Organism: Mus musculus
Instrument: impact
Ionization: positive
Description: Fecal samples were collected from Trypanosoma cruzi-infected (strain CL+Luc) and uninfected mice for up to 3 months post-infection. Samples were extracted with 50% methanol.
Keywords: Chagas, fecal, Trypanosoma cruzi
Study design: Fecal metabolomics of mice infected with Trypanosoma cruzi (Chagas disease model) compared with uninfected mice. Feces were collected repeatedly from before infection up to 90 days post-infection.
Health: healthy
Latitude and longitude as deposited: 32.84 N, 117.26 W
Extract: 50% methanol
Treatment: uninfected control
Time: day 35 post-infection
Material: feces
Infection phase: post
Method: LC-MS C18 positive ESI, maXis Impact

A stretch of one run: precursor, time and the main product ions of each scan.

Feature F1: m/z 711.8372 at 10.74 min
Ion m/z = 117.0949,380.2484,389.2505,409.2671,417.2658,438.2849,446.2847,447.2932,475.3088,496.3310,504.3274,505.3309,533.3475,563.3766,621.4171,679.4659,709.9825,710.2331
Rel. Int. = 42,43,51,41,39,52,47,64,48,37,64,41,42,49,40,44,56,100

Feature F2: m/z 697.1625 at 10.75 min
Ion m/z = 117.0948,157.1258,175.1354,389.2513,409.2664,424.2708,438.2873,447.2938,505.3344,621.4168,648.7725,677.4572,677.9588,678.4507,678.6960,679.4536,694.9667,695.4651
Rel. Int. = 78,58,55,92,56,59,59,100,55,85,55,89,60,89,84,61,60,56

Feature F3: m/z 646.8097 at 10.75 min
Ion m/z = 117.0940,175.1360,313.2013,351.2255,380.2481,389.2513,409.2671,438.2888,438.7924,447.2936,467.3091,467.8114,496.3330,505.3358,525.3503,563.3774,621.4182,643.7767
Rel. Int. = 43,38,47,46,66,88,100,79,45,87,87,38,52,93,47,75,88,39

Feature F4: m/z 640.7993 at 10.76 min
Ion m/z = 117.0952,175.1352,351.2257,371.2442,380.2502,389.2510,409.2692,409.7713,438.2899,438.7917,447.2943,467.3111,467.8127,496.3315,505.3358,525.3510,554.3771,621.4177
Rel. Int. = 47,41,44,34,57,76,81,33,86,42,100,95,47,52,51,45,35,38

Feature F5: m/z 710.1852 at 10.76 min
Ion m/z = 380.2462,388.2448,438.2889,446.2861,447.2919,475.3044,496.3271,504.3266,505.3345,563.3768,621.4169,679.4609,695.4561,706.4754,706.8063,707.1446,707.4775,707.8172
Rel. Int. = 26,27,31,31,45,28,25,25,25,32,32,33,28,65,100,86,55,35

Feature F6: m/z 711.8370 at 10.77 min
Ion m/z = 380.2470,389.2545,417.2641,446.2835,446.7891,447.2930,463.2916,467.3083,475.3086,496.3277,504.3323,505.3302,533.3555,621.4204,679.4586,695.4609,709.9849,710.2299
Rel. Int. = 49,72,45,46,41,93,60,41,68,62,55,50,56,49,44,41,100,94

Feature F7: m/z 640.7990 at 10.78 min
Ion m/z = 117.0957,175.1376,186.1287,351.2265,371.2445,380.2478,389.2538,409.2687,409.7672,438.2891,438.7912,447.2937,467.3105,467.8141,496.3303,496.8381,505.3364,525.3544
Rel. Int. = 57,39,29,45,30,73,65,100,33,88,42,78,84,43,78,29,51,38

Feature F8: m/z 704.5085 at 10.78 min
Ion m/z = 175.1366,388.2464,389.2545,409.2693,417.2646,446.2865,446.7884,447.2946,475.3092,504.3251,505.3344,621.4194,648.1092,648.4442,648.7740,682.4744,701.2159,702.4653
Rel. Int. = 30,35,25,35,35,33,26,46,38,41,24,27,100,67,60,51,26,27

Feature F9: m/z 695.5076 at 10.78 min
Ion m/z = 117.0939,395.2527,409.2684,447.2963,453.2951,453.7990,482.3153,496.3246,505.3372,554.3754,621.4221,648.1082,648.4467,679.4573,692.1362,692.4718,692.8027,693.4617
Rel. Int. = 35,28,47,41,34,30,35,30,43,33,37,30,43,34,42,100,55,45

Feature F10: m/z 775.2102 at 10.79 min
Ion m/z = 157.1076,351.2278,389.2549,409.2621,438.2871,447.2954,461.2916,467.3126,496.3307,525.3527,554.3746,696.8118,697.1397,697.4846,711.4850,711.8264,726.4930,726.8279
Rel. Int. = 58,45,43,46,54,39,38,100,67,65,46,38,51,52,42,52,40,46

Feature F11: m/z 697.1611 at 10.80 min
Ion m/z = 117.0954,175.1375,389.2554,409.2663,419.2648,424.2764,438.2891,447.2951,453.2970,467.3094,482.3156,482.8204,505.3345,563.3761,621.4191,679.4658
Rel. Int. = 70,48,63,56,51,73,53,82,55,65,100,53,50,76,62,81

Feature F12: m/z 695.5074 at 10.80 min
Ion m/z = 117.0951,380.2455,389.2545,395.2544,409.2717,419.2636,438.2878,447.2932,453.2951,505.3339,511.3330,540.3547,679.4619,691.9716,692.1336,692.4700,692.8049,693.4614
Rel. Int. = 43,48,63,42,46,50,69,53,53,43,49,49,52,53,78,100,50,44
